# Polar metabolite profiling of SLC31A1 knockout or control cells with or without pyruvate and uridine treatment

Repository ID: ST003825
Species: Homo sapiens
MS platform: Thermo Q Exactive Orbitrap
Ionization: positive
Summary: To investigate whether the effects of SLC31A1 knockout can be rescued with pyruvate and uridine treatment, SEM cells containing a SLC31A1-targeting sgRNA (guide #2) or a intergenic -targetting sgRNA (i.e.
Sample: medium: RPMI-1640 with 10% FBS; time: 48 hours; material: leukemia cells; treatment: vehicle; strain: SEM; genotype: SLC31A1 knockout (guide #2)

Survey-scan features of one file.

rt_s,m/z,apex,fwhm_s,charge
92,676.295,1.9e5,9,1
92,884.606,1.6e5,15,1
92,672.269,1.6e5,13,-
92,695.352,1.5e5,9,-
92,774.534,1.4e5,10,-
92,878.564,1.4e5,9,1
92,692.289,1.3e5,9,-
92,536.504,1.3e5,6,-
92,688.260,1.2e5,6,-
92,684.196,1.2e5,15,-
92,554.173,1.1e5,6,-
92,371.099,1.1e5,7,-
92,628.190,8.6e4,6,-
92,705.287,8.2e4,4,-
94,742.533,3.1e5,16,1
94,716.517,2.8e5,25,-
94,81.505,2.5e5,6,-
94,820.579,2.2e5,10,1
94,466.173,2.2e5,10,-
94,84.396,2.1e5,9,-
94,87.622,2.0e5,6,-
94,446.991,1.9e5,7,-
94,870.987,1.4e5,7,-
94,354.335,1.3e5,16,-
94,84.731,1.2e5,10,-
94,738.503,1.1e5,12,-
94,85.170,9.3e4,9,-
94,193.133,7.7e4,10,-
95,754.528,3.8e5,18,1
95,804.547,3.6e5,10,1
95,822.595,3.1e5,16,1
95,89.953,2.5e5,12,-
95,338.341,2.0e5,15,-
95,392.253,1.9e5,10,-
95,89.618,1.5e5,10,-
95,279.158,1.4e5,30,-
95,92.956,1.3e5,7,-
95,92.508,1.3e5,9,-
95,336.325,1.2e5,16,-
95,449.348,1.2e5,21,-
95,449.148,1.2e5,6,-
95,764.550,8.4e4,15,-
95,92.620,7.2e4,9,-
96,818.599,4.1e5,18,1
96,690.535,4.1e5,15,1
96,81.505,4.0e5,16,-
96,86.951,4.0e5,15,-
96,720.547,3.8e5,24,1
96,822.630,3.4e5,34,1
96,90.177,3.0e5,12,-
96,84.396,2.9e5,13,-
96,87.175,2.8e5,21,-
96,457.303,2.8e5,25,-
96,327.007,2.7e5,25,-
96,864.637,2.6e5,29,-
96,742.570,2.6e5,24,1
96,81.392,1.9e5,21,-
96,92.732,1.9e5,12,-
96,738.538,1.9e5,16,1
96,84.731,1.8e5,22,-
96,190.050,1.8e5,27,-
96,352.320,1.7e5,34,-
96,87.062,1.7e5,6,-
96,313.320,1.6e5,6,-
96,84.283,1.6e5,22,-
96,89.840,1.4e5,16,-
96,712.521,1.3e5,10,-
96,755.567,1.2e5,52,-
96,692.516,1.2e5,15,-
96,79.840,1.2e5,22,-
96,749.575,1.2e5,34,-
96,85.398,1.1e5,13,-
96,818.564,1.1e5,10,-
96,354.284,1.0e5,9,-
96,86.950,1.0e5,15,-
96,401.206,1.0e5,21,-
96,85.842,1.0e5,10,-
96,125.000,1.0e5,30,-
96,88.512,1.0e5,32,-
96,92.844,9.8e4,10,-
96,81.170,9.3e4,15,-
96,89.952,9.2e4,10,-
96,83.617,8.3e4,35,-
96,190.144,8.0e4,21,-
96,816.581,8.0e4,10,-
96,90.401,7.7e4,16,-
96,690.502,7.5e4,18,-
96,89.729,7.2e4,7,-
96,81.617,6.9e4,9,-
96,409.279,6.9e4,12,-
96,369.350,6.7e4,24,-
98,300.289,3.7e5,10,-
98,275.112,3.3e5,10,-
98,678.500,3.1e5,18,1
98,387.192,2.7e5,10,-
98,78.174,2.6e5,6,-
98,824.611,2.5e5,27,1
98,87.734,2.2e5,9,-
98,329.004,2.2e5,27,-
98,291.252,2.0e5,10,-
98,84.618,1.8e5,30,-
98,184.069,1.8e5,27,-
98,308.279,1.7e5,25,-
98,343.186,1.6e5,6,-
98,717.521,1.6e5,22,-
98,78.503,1.5e5,9,-
98,87.509,1.4e5,29,-
98,299.161,1.4e5,12,-
98,778.530,1.3e5,12,-
98,81.618,1.3e5,16,-
98,90.289,1.3e5,6,-
98,82.951,1.2e5,9,-
98,159.065,1.2e5,15,-
98,728.517,1.2e5,24,-
98,322.294,1.2e5,34,-
98,88.288,1.1e5,21,-
98,432.236,1.1e5,15,-
98,293.174,1.1e5,28,-
98,886.622,1.1e5,21,-
98,305.268,9.5e4,10,-
98,93.068,9.0e4,9,-
98,313.176,5.7e4,13,-
99,264.159,2.6e5,30,-
99,294.226,2.3e5,10,-
99,368.262,2.1e5,10,-
99,470.067,1.9e5,28,-
99,277.200,1.8e5,12,-
99,101.059,1.4e5,31,-
99,179.126,1.4e5,71,-
99,237.112,1.3e5,25,-
99,277.237,1.3e5,25,-
99,373.174,1.3e5,27,-
99,77.038,1.2e5,7,-
99,888.640,1.1e5,18,-
99,415.210,1.1e5,37,-
99,294.263,7.2e4,16,-
101,293.195,2.9e5,10,-
101,354.247,1.5e5,9,-
101,209.117,1.4e5,13,-
101,310.221,1.2e5,18,-
101,890.654,1.1e5,28,-
101,740.553,9.4e4,21,-
101,709.542,7.6e4,12,-
102,239.128,3.2e5,16,-
102,279.179,1.9e5,9,-
102,384.294,1.7e5,22,-
102,729.586,1.5e5,21,-
102,237.185,1.3e5,10,-
102,296.206,1.2e5,19,-
102,664.524,1.2e5,25,-
104,84.507,4.2e5,9,-
104,736.572,3.3e5,30,-
104,87.397,2.8e5,28,-
104,689.552,2.7e5,22,-
104,358.367,2.3e5,27,-
104,760.648,2.3e5,19,-
104,192.138,2.1e5,30,-
104,326.252,1.7e5,30,-
104,211.169,1.6e5,50,-
104,265.163,1.1e5,9,-
104,269.138,1.1e5,7,-
104,139.075,8.3e4,13,-
104,138.091,6.7e4,7,-
105,748.569,3.2e5,50,-
105,721.587,2.4e5,35,-
105,78.285,1.8e5,22,-
105,482.323,1.8e5,10,-
105,760.633,1.6e5,10,-
105,717.585,1.5e5,25,-
105,123.080,1.5e5,55,-
105,865.640,1.5e5,25,1
105,330.336,1.4e5,15,-
105,272.222,9.2e4,27,-
105,269.211,9.0e4,10,-
105,825.651,8.7e4,46,-
105,281.139,8.3e4,30,-
105,213.160,7.4e4,36,-
105,181.122,7.2e4,36,-
105,783.599,7.0e4,16,-
105,161.165,6.9e4,30,-
107,773.616,3.2e5,55,-
107,207.159,1.6e5,33,-
107,508.375,1.3e5,7,-
107,696.431,8.6e4,6,-
107,98.984,7.9e4,21,-
107,464.282,6.3e4,9,-
108,522.355,4.2e5,13,1
108,295.210,2.2e5,13,-
108,161.046,1.5e5,37,-
108,175.148,1.2e5,46,-
108,211.109,6.3e4,7,-
110,780.582,3.3e5,46,-
110,791.618,2.9e5,52,-
110,564.356,2.8e5,12,-
110,799.632,2.0e5,44,-
110,811.662,1.8e5,50,-
110,802.622,1.2e5,35,-
110,826.625,1.2e5,31,-
110,605.549,8.6e4,24,-
110,482.359,8.5e4,12,-
110,164.067,8.2e4,27,-
110,813.541,7.8e4,6,-
110,737.577,6.8e4,15,-
110,87.846,6.5e4,25,-
111,754.561,3.4e5,49,-
111,608.384,1.7e5,10,-
111,510.391,1.2e5,9,-
111,397.177,1.2e5,37,-
111,652.408,1.0e5,21,-
111,312.114,8.2e4,34,-
111,193.133,7.9e4,9,-
111,272.185,6.2e4,12,-
113,748.606,2.9e5,56,-
113,501.114,1.9e5,21,-
113,502.040,1.6e5,27,-
113,306.125,1.1e5,30,-
113,256.227,7.9e4,30,-
113,468.973,7.1e4,21,-
113,202.180,6.7e4,25,-
113,171.185,6.7e4,10,-
114,840.635,3.5e5,40,1
114,771.562,2.8e5,43,-
114,731.600,2.7e5,43,-
114,775.632,2.5e5,52,1
114,730.568,2.2e5,55,1
114,824.645,1.9e5,37,-
114,781.586,1.8e5,40,-
114,776.602,1.5e5,34,-
114,728.553,1.1e5,40,-
114,255.122,1.1e5,24,-
114,648.624,1.1e5,27,-
114,972.726,9.9e4,22,-
114,183.101,8.3e4,37,-
114,299.160,8.3e4,9,-
114,424.025,8.0e4,25,-
114,77.038,7.3e4,16,-
114,286.248,6.8e4,21,-
114,369.237,6.7e4,18,-
114,84.064,6.4e4,12,-
116,487.098,1.2e5,46,-
116,269.138,8.1e4,18,-
117,702.534,1.7e5,53,-
117,278.094,1.0e5,18,-
119,209.153,2.0e5,46,-
119,193.159,1.7e5,41,-
119,254.211,1.0e5,25,-
119,191.143,8.1e4,13,-
119,136.112,7.0e4,15,-
120,356.013,2.3e5,16,-
120,378.986,1.4e5,34,-
120,330.053,1.2e5,55,-
120,200.164,9.7e4,86,-
120,517.330,8.8e4,12,-
120,892.671,6.8e4,21,-
120,373.060,6.7e4,18,-
122,312.237,6.6e4,7,-
123,357.086,2.9e5,31,-
123,352.131,2.4e5,37,-
123,380.162,2.2e5,31,-
123,250.063,2.2e5,16,-
123,473.082,1.7e5,28,-
123,162.038,1.1e5,34,-
123,114.037,9.8e4,21,-
123,733.585,6.4e4,13,-
123,211.096,6.2e4,18,-
125,403.123,1.5e5,37,-
125,252.188,1.3e5,31,-
125,252.060,7.6e4,15,-
125,433.329,7.3e4,12,-
125,870.686,6.8e4,6,-
125,386.019,5.4e4,9,-
125,213.098,5.3e4,9,-
126,380.035,2.6e5,25,-
126,393.158,2.4e5,46,-
126,163.133,1.9e5,21,-
126,180.174,1.7e5,18,-
126,302.243,1.5e5,19,-
126,208.169,1.3e5,19,-
126,241.170,1.2e5,21,-
126,163.148,9.4e4,36,-
126,297.134,8.4e4,31,-
126,155.106,8.0e4,37,-
126,320.069,7.8e4,19,-
126,241.133,6.6e4,10,-
126,186.149,6.1e4,18,-
128,237.169,2.8e5,21,-
128,198.185,2.7e5,28,-
128,309.126,2.5e5,19,-
128,236.047,2.1e5,15,-
128,216.195,1.6e5,19,-
128,517.121,1.6e5,22,-
128,350.059,1.3e5,40,-
128,285.094,9.7e4,62,-
128,217.107,9.7e4,30,-
128,137.096,9.3e4,31,-
128,181.159,8.7e4,12,-
128,195.138,8.1e4,37,-
128,266.173,7.1e4,7,-
128,242.175,7.1e4,30,-
128,270.170,6.6e4,22,-
128,230.117,6.5e4,7,-
128,238.044,6.2e4,7,-
128,203.062,5.7e4,12,-
128,288.216,5.6e4,10,-
128,220.108,5.3e4,7,-
129,193.061,1.2e5,42,-
129,450.320,1.2e5,15,-
129,371.226,1.0e5,21,-
129,432.309,8.4e4,12,-
131,343.294,2.1e5,25,-
131,518.004,7.0e4,6,-
132,193.143,3.1e5,13,-
132,122.096,3.0e5,74,-
132,252.098,1.9e5,21,-
132,516.008,1.6e5,12,-
132,451.061,1.1e5,13,-
132,210.170,7.9e4,13,-
132,331.139,7.9e4,10,-
132,164.074,7.8e4,9,-
132,260.134,6.2e4,6,-
134,327.200,3.4e5,13,1
134,427.094,2.7e5,12,-
134,230.175,2.4e5,15,-
134,214.180,2.0e5,49,-
134,180.102,2.0e5,27,-
134,206.092,1.4e5,40,-
134,307.187,1.3e5,15,-
134,657.005,1.2e5,10,-
134,231.124,1.2e5,33,-
134,165.102,1.0e5,24,-
134,223.154,9.8e4,10,-
134,219.113,9.5e4,15,-
134,156.081,9.1e4,21,-
134,230.092,8.3e4,9,-
135,233.005,3.2e5,10,-
135,257.005,2.4e5,13,-
135,224.029,1.8e5,18,-
135,166.050,1.6e5,15,-
135,232.108,1.4e5,37,-
135,248.103,1.2e5,46,-
135,277.081,1.1e5,34,-
135,787.658,9.6e4,48,-
135,240.143,8.9e4,42,-
135,219.057,8.9e4,7,-
135,485.083,7.1e4,9,-
137,338.097,3.3e5,27,-
137,365.007,2.3e5,10,-
137,322.102,2.2e5,42,-
137,405.139,2.1e5,36,-
137,332.084,1.9e5,10,-
137,400.242,1.7e5,12,-
137,432.084,1.6e5,15,-
137,842.652,1.5e5,48,-
137,870.988,1.5e5,15,-
137,336.064,1.3e5,13,-
137,91.054,1.3e5,45,-
137,84.284,9.5e4,15,-
137,202.086,7.4e4,18,-
137,776.636,7.0e4,21,-
137,846.659,6.3e4,10,-
137,661.961,5.9e4,9,-
138,816.638,3.0e5,61,1
138,446.991,2.7e5,12,-
138,198.149,2.5e5,15,-
138,196.097,2.5e5,27,-
138,369.037,2.5e5,10,-
138,528.179,2.3e5,7,-
138,261.087,2.3e5,30,-
138,227.102,2.1e5,57,-
138,174.149,2.0e5,24,-
138,215.139,1.6e5,10,-
138,220.071,1.4e5,33,-
138,462.966,1.3e5,10,-
138,485.110,8.9e4,6,-
138,280.092,8.8e4,7,-
138,310.248,8.8e4,9,-
138,785.644,8.6e4,24,-
138,870.686,8.2e4,30,-
138,136.076,7.3e4,25,-
138,152.107,7.1e4,27,-
138,443.231,6.4e4,12,-
139,423.150,3.8e5,28,1
139,133.076,2.7e5,10,-
139,178.097,2.6e5,33,-
139,211.108,2.5e5,33,-
139,409.029,2.0e5,7,-
139,439.026,1.5e5,30,-
139,213.098,1.1e5,43,-
139,343.038,8.8e4,28,-
139,167.106,7.6e4,36,-
139,260.103,7.6e4,33,-
139,137.060,6.6e4,10,-
139,313.143,6.2e4,12,-
141,370.045,3.0e5,25,-
141,151.086,2.9e5,42,-
141,394.068,2.8e5,21,-
141,355.171,1.5e5,19,-
141,461.009,1.2e5,33,-
141,437.045,1.2e5,15,-
141,568.989,1.1e5,33,-
